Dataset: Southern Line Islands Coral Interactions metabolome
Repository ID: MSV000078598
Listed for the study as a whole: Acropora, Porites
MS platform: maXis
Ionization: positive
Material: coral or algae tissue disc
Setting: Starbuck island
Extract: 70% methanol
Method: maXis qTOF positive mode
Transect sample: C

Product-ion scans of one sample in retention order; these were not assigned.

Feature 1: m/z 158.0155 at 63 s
ion 133.9895: 1000
ion 134.9636: 500
ion 116.9415: 464
ion 88.9586: 446
ion 138.9678: 436
ion 126.9782: 409
ion 97.9673: 364
ion 115.9792: 336
ion 136.9898: 309
ion 124.9810: 255
ion 116.0714: 182
ion 124.0792: 82

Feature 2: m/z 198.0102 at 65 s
ion 174.9841: 1000
ion 156.9761: 955
ion 138.9633: 857
ion 120.9618: 819
ion 116.9415: 654
ion 176.9897: 361
ion 157.9798: 353
ion 122.9605: 338
ion 101.9614: 301
ion 132.9134: 301
ion 134.9474: 301
ion 168.9827: 301
ion 174.9177: 293
ion 139.9597: 278
ion 140.9552: 278
ion 188.9400: 271
ion 158.9746: 256
ion 175.9749: 256
ion 176.9161: 256
ion 133.1131: 248
ion 117.9380: 203
ion 158.1901: 203
ion 162.9442: 203
ion 170.9340: 180
ion 135.9527: 158
ion 161.0215: 68

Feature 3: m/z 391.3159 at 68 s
ion 149.0360: 1000
ion 250.9266: 430
ion 374.2484: 366
ion 324.8954: 352
ion 166.0972: 324
ion 290.8941: 324
ion 316.8448: 324
ion 328.9008: 324
ion 255.1408: 303
ion 389.3928: 282
ion 256.9434: 275
ion 214.9373: 268
ion 386.9144: 246
ion 334.8948: 239
ion 354.9169: 232
ion 199.9465: 204
ion 325.2902: 190
ion 274.9131: 141
ion 354.8869: 127
ion 147.1059: 35

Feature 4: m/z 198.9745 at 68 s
ion 156.9732: 1000
ion 122.9591: 641
ion 138.9729: 573
ion 139.9676: 435
ion 152.9654: 427
ion 116.9393: 397
ion 86.9447: 344
ion 174.9868: 328
ion 178.0086: 328
ion 176.9915: 321
ion 158.9821: 313
ion 97.9971: 305
ion 134.9520: 305
ion 96.9516: 282
ion 116.9855: 275
ion 140.9670: 244
ion 175.9855: 237
ion 150.9617: 229
ion 157.9724: 168
ion 147.8698: 99

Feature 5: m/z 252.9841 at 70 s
ion 234.9703: 1000
ion 216.9492: 621
ion 111.0510: 353
ion 236.9732: 333
ion 198.9467: 327
ion 165.9382: 314
ion 205.8778: 294
ion 218.9476: 294
ion 136.9083: 274
ion 208.9450: 274
ion 235.9638: 274
ion 169.0008: 268
ion 217.9593: 255
ion 199.9465: 248
ion 76.9615: 235
ion 144.0583: 222
ion 187.0242: 177
ion 165.9177: 170
ion 203.9574: 163
ion 234.0554: 157
ion 182.9984: 144
ion 236.1307: 111

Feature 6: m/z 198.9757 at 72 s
ion 174.9875: 1000
ion 156.9750: 939
ion 138.9642: 557
ion 156.9922: 443
ion 190.9315: 443
ion 168.9516: 435
ion 122.9602: 426
ion 134.9567: 400
ion 157.9749: 365
ion 150.9645: 356
ion 155.9873: 356
ion 164.9806: 356
ion 130.0877: 348
ion 120.9617: 330
ion 158.9872: 330
ion 161.0594: 313
ion 176.9845: 313
ion 151.0501: 278
ion 113.9475: 270
ion 122.9841: 104

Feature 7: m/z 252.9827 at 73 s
ion 198.9465: 1000
ion 234.9703: 637
ion 216.9533: 367
ion 218.9537: 242
ion 183.9301: 214
ion 203.0062: 200
ion 150.9743: 195
ion 189.0522: 191
ion 203.9403: 191
ion 234.9241: 191
ion 235.9774: 191
ion 175.0019: 177
ion 208.9466: 172
ion 167.9286: 167
ion 101.9554: 149
ion 134.9566: 149
ion 209.0342: 149
ion 236.9909: 135
ion 252.9834: 135
ion 156.9907: 130
ion 136.0758: 102
ion 213.9376: 60
ion 157.9498: 56
ion 185.0045: 51

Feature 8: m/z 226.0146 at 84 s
ion 138.9777: 1000
ion 114.9675: 536
ion 120.9617: 457
ion 171.9896: 420
ion 126.9815: 406
ion 100.9810: 370
ion 116.9808: 333
ion 104.9638: 312
ion 140.9646: 312
ion 138.9232: 297
ion 101.9574: 283
ion 130.9587: 283
ion 107.9518: 275
ion 174.9974: 268
ion 140.9883: 261
ion 135.9527: 246
ion 184.9829: 239
ion 116.9565: 232
ion 118.9540: 225
ion 116.9415: 217
ion 148.9585: 210
ion 164.9269: 196
ion 122.9731: 188
ion 148.0925: 174
ion 134.9728: 167
ion 156.9834: 167
ion 97.0399: 58

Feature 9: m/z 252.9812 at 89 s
ion 198.9464: 1000
ion 234.9746: 503
ion 216.9578: 480
ion 199.9451: 397
ion 164.9372: 341
ion 119.1103: 313
ion 209.0716: 307
ion 177.9130: 296
ion 150.9743: 285
ion 165.0727: 279
ion 198.9691: 279
ion 193.0579: 268
ion 201.9393: 262
ion 143.0019: 246
ion 183.9340: 246
ion 251.1474: 246
ion 200.9413: 235
ion 144.9556: 229
ion 145.9855: 224
ion 156.9857: 224
ion 165.9792: 218
ion 206.9187: 218
ion 218.9508: 207
ion 179.0511: 201
ion 201.0090: 201
ion 208.9450: 201
ion 181.9445: 196
ion 236.9602: 196

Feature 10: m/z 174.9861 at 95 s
ion 138.9613: 1000
ion 156.9755: 667
ion 174.9874: 556
ion 140.9666: 381
ion 152.9683: 344
ion 133.9918: 312
ion 104.0136: 254
ion 107.0026: 238
ion 132.0177: 228
ion 134.9485: 222
ion 139.9809: 196
ion 141.0308: 196
ion 142.9972: 175
ion 148.9609: 169
ion 116.0070: 143
ion 150.9596: 143
ion 139.1039: 127
ion 167.9725: 127
ion 140.8276: 122
ion 136.0665: 106
ion 120.9594: 95
ion 139.0382: 53

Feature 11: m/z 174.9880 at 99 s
ion 156.9690: 1000
ion 120.9583: 556
ion 140.9686: 430
ion 156.9854: 422
ion 139.9621: 370
ion 174.9867: 355
ion 90.9827: 333
ion 151.9689: 333
ion 138.9632: 319
ion 157.9750: 311
ion 141.0143: 296
ion 122.9543: 274
ion 158.9696: 267
ion 145.1114: 259
ion 148.9585: 252
ion 156.9799: 252
ion 130.0151: 244
ion 134.9497: 185
ion 164.8886: 185
ion 117.1180: 148
ion 159.0399: 119

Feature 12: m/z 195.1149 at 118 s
ion 138.9633: 1000
ion 174.9893: 971
ion 138.9964: 543
ion 116.9393: 533
ion 158.9847: 533
ion 159.9927: 486
ion 134.9590: 457
ion 136.0828: 457
ion 118.9344: 362
ion 193.0026: 362
ion 111.0154: 352
ion 136.9898: 333
ion 120.9618: 324
ion 175.9643: 314
ion 156.9832: 57

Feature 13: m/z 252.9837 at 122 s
ion 234.9738: 1000
ion 216.9597: 909
ion 198.9375: 798
ion 131.0999: 626
ion 156.9907: 576
ion 156.1638: 556
ion 252.9799: 556
ion 133.1109: 505
ion 159.1303: 465
ion 217.9623: 444
ion 171.0590: 424
ion 200.9354: 414
ion 156.9334: 404
ion 250.9834: 394
ion 138.9780: 374
ion 152.9643: 364
ion 148.9221: 344
ion 172.9594: 333
ion 235.9703: 333
ion 208.9422: 323
ion 236.9649: 323
ion 174.9993: 313
ion 184.9856: 313
ion 165.9126: 303
ion 218.9601: 303
ion 107.0933: 273
ion 126.9760: 252
ion 200.9582: 192

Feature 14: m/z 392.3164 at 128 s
ion 149.0347: 1000
ion 289.9376: 411
ion 314.9028: 362
ion 264.9558: 347
ion 170.9548: 305
ion 354.9304: 291
ion 261.1433: 270
ion 264.8813: 270
ion 234.9363: 241
ion 320.9289: 241
ion 220.8605: 234
ion 123.0195: 227
ion 359.2800: 220
ion 211.0680: 206
ion 336.8939: 177
ion 265.2151: 170
ion 214.9344: 128

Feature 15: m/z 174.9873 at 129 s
ion 122.9606: 1000
ion 174.9870: 977
ion 156.9712: 855
ion 138.9629: 763
ion 120.9608: 702
ion 88.8744: 405
ion 140.9722: 405
ion 107.0047: 344
ion 115.9749: 344
ion 139.9621: 344
ion 158.9797: 336
ion 164.8886: 321
ion 92.9103: 313
ion 152.9618: 313
ion 87.9461: 298
ion 92.9641: 298
ion 166.9757: 290
ion 138.0168: 282
ion 93.9512: 267
ion 146.9852: 260
ion 157.9699: 252
ion 94.9028: 244
ion 116.9415: 229
ion 119.9067: 229
ion 107.0686: 206
ion 103.0658: 198
ion 147.1035: 198
ion 124.9298: 99

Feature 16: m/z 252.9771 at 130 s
ion 198.9410: 1000
ion 216.9544: 866
ion 234.9663: 749
ion 193.9245: 310
ion 192.0829: 304
ion 235.9686: 292
ion 208.9479: 281
ion 199.9424: 269
ion 200.9414: 263
ion 217.9511: 263
ion 152.9643: 257
ion 186.9453: 234
ion 165.9100: 228
ion 136.0758: 222
ion 150.9768: 222
ion 158.9345: 222
ion 214.8994: 222
ion 218.9508: 222
ion 194.9653: 211
ion 207.9134: 199
ion 237.9081: 199
ion 172.9437: 181
ion 151.1235: 164
ion 236.9695: 123
ion 184.9829: 117
ion 201.8282: 111
ion 112.9278: 94

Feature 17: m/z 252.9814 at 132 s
ion 198.9439: 1000
ion 234.9709: 582
ion 216.9528: 558
ion 183.9252: 424
ion 200.9430: 320
ion 180.9337: 308
ion 165.9818: 279
ion 133.8905: 273
ion 117.0750: 262
ion 143.9580: 262
ion 117.0534: 250
ion 154.9945: 250
ion 186.9562: 250
ion 153.1366: 244
ion 181.9391: 244
ion 65.8893: 238
ion 195.0848: 227
ion 138.9725: 209
ion 199.9522: 203
ion 208.9450: 180
ion 177.1015: 169
ion 217.9417: 169
ion 173.0039: 128
ion 202.9070: 128
ion 199.1649: 81
ion 235.1774: 81
ion 164.9142: 64

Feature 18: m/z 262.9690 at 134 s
ion 244.9556: 1000
ion 164.9397: 734
ion 173.9582: 713
ion 261.1562: 638
ion 260.9632: 553
ion 164.1279: 532
ion 222.9627: 532
ion 98.9848: 500
ion 140.8418: 500
ion 185.9180: 468
ion 207.9163: 458
ion 206.9445: 447
ion 219.9681: 426
ion 212.0349: 415
ion 201.9866: 404
ion 207.9479: 404
ion 128.0774: 394
ion 175.9899: 394
ion 118.9193: 372
ion 225.1167: 372
ion 219.0833: 362
ion 228.9345: 351
ion 202.9467: 340
ion 226.9421: 319
ion 182.9931: 309
ion 154.9400: 287
ion 139.0687: 266
ion 165.1750: 255

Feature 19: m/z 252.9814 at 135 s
ion 234.9683: 1000
ion 216.9606: 587
ion 218.9508: 576
ion 198.9453: 525
ion 200.9446: 452
ion 201.9612: 356
ion 235.9778: 271
ion 194.9737: 226
ion 236.9573: 226
ion 136.9306: 209
ion 188.8962: 198
ion 222.9360: 198
ion 150.1488: 192
ion 199.9437: 181
ion 140.9978: 164
ion 217.0552: 113
ion 212.8937: 102

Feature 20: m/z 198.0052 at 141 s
ion 138.9601: 1000
ion 174.9901: 616
ion 156.9747: 610
ion 139.9617: 283
ion 102.9567: 277
ion 89.9453: 251
ion 109.0860: 251
ion 122.9731: 251
ion 116.9350: 245
ion 116.9850: 245
ion 158.9729: 239
ion 100.9639: 233
ion 121.0056: 233
ion 176.9886: 226
ion 174.8361: 220
ion 123.9551: 214
ion 120.9640: 208
ion 140.9670: 208
ion 134.9543: 201
ion 157.9699: 201
ion 175.0625: 170
ion 118.8954: 126
ion 138.9162: 82
ion 157.9974: 82
ion 141.1018: 63

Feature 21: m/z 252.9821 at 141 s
ion 198.9460: 1000
ion 234.9702: 733
ion 235.9720: 593
ion 56.9072: 430
ion 218.9596: 430
ion 220.9019: 393
ion 204.1593: 363
ion 109.0715: 355
ion 170.0244: 355
ion 197.9280: 341
ion 214.9403: 341
ion 142.9734: 333
ion 205.9378: 333
ion 173.1479: 326
ion 196.9520: 319
ion 115.9749: 311
ion 155.9798: 304
ion 189.9235: 304
ion 219.9533: 304
ion 237.9480: 304
ion 213.9492: 296
ion 242.9448: 296
ion 160.9937: 289
ion 200.9363: 289
ion 216.9028: 289
ion 221.9593: 289
ion 125.9776: 274
ion 135.1348: 274

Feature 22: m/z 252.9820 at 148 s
ion 216.9563: 1000
ion 198.9481: 967
ion 234.9680: 678
ion 162.9417: 463
ion 217.9721: 438
ion 173.9451: 421
ion 208.9451: 421
ion 165.9151: 380
ion 240.1607: 380
ion 130.0151: 372
ion 160.9230: 364
ion 219.9445: 364
ion 48.9095: 355
ion 104.9681: 355
ion 119.0604: 355
ion 236.9174: 355
ion 236.9676: 355
ion 116.9372: 347
ion 132.8951: 347
ion 135.0284: 347
ion 138.9748: 347
ion 169.0914: 347
ion 157.9274: 339
ion 200.9437: 339
ion 180.9391: 322
ion 45.0053: 314
ion 168.9827: 298
ion 235.9503: 289

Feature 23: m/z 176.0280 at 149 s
ion 138.9602: 1000
ion 156.9728: 609
ion 140.9756: 470
ion 97.9971: 305
ion 111.0175: 298
ion 134.9467: 252
ion 116.9818: 245
ion 120.9587: 245
ion 122.9588: 245
ion 142.9948: 238
ion 99.0739: 225
ion 158.9837: 159
ion 92.9200: 139
ion 97.9656: 79
ion 117.0061: 40

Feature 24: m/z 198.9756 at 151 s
ion 138.9623: 1000
ion 156.9762: 588
ion 157.9799: 437
ion 116.9377: 302
ion 176.9903: 302
ion 175.0415: 261
ion 175.9863: 236
ion 183.0092: 216
ion 140.9670: 211
ion 174.9919: 211
ion 120.9574: 201
ion 193.0040: 201
ion 158.9822: 186
ion 131.0658: 181
ion 139.9671: 166
ion 177.9369: 161
ion 61.9919: 106

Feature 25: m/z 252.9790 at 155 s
ion 198.9472: 1000
ion 216.9570: 697
ion 234.9724: 661
ion 140.0657: 477
ion 200.9429: 468
ion 234.7503: 468
ion 186.9453: 449
ion 157.9524: 431
ion 206.9588: 422
ion 121.0734: 413
ion 140.9765: 413
ion 145.1114: 413
ion 218.9619: 404
ion 189.9262: 395
ion 235.9637: 367
ion 116.9436: 358
ion 182.9554: 358
ion 135.1255: 339
ion 119.0582: 330
ion 127.9625: 330
ion 180.9364: 330
ion 140.9241: 321
ion 230.9537: 312
ion 151.1578: 293
ion 74.0422: 229
ion 120.9640: 165
ion 155.9351: 128
ion 192.9003: 92

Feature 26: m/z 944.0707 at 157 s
ion 944.0732: 1000
ion 507.3895: 338
ion 718.6959: 309
ion 788.1616: 295
ion 796.6276: 245
ion 826.8351: 245
ion 838.1776: 237
ion 768.6864: 209
ion 933.7772: 79

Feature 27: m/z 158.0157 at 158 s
ion 116.9419: 1000
ion 88.9611: 697
ion 123.9684: 431
ion 101.9574: 413
ion 116.9845: 385
ion 107.9643: 358
ion 134.9867: 349
ion 152.9594: 293
ion 97.0811: 229

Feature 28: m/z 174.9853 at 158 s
ion 156.9743: 1000
ion 174.9855: 858
ion 138.9660: 821
ion 158.9822: 642
ion 97.9693: 566
ion 130.8881: 462
ion 122.9599: 443
ion 116.9436: 425
ion 131.0954: 425
ion 106.9985: 406
ion 133.9942: 358
ion 141.9566: 330
ion 132.9525: 311
ion 166.9757: 311
ion 134.9520: 264
ion 88.9570: 255
ion 140.9718: 245
ion 150.9646: 189

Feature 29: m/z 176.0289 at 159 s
ion 156.9697: 1000
ion 138.9648: 545
ion 120.9636: 434
ion 89.9755: 420
ion 162.9392: 385
ion 133.9965: 378
ion 128.9755: 371
ion 140.9616: 357
ion 165.9869: 350
ion 100.9650: 301
ion 124.9810: 294
ion 150.9597: 280
ion 157.9749: 280
ion 92.9104: 273
ion 134.9543: 259
ion 140.9680: 245
ion 96.9438: 224
ion 123.9573: 217
ion 142.9686: 203
ion 158.9897: 203
ion 109.0382: 105

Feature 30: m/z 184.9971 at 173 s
ion 116.9795: 1000
ion 126.9771: 768
ion 101.9534: 364
ion 174.9941: 331
ion 149.0582: 318
ion 98.9684: 285
ion 116.9372: 285
ion 140.9718: 285
ion 166.9834: 285
ion 127.9063: 271
ion 163.9214: 265
ion 120.9421: 245
ion 157.9124: 232
ion 156.9733: 219
ion 120.9596: 212
ion 120.9881: 212
ion 128.0751: 205
ion 137.0574: 205
ion 138.9725: 205
ion 119.0235: 192
ion 88.9607: 172
ion 80.1082: 152
ion 104.9659: 146
ion 117.0298: 126
ion 97.9735: 86
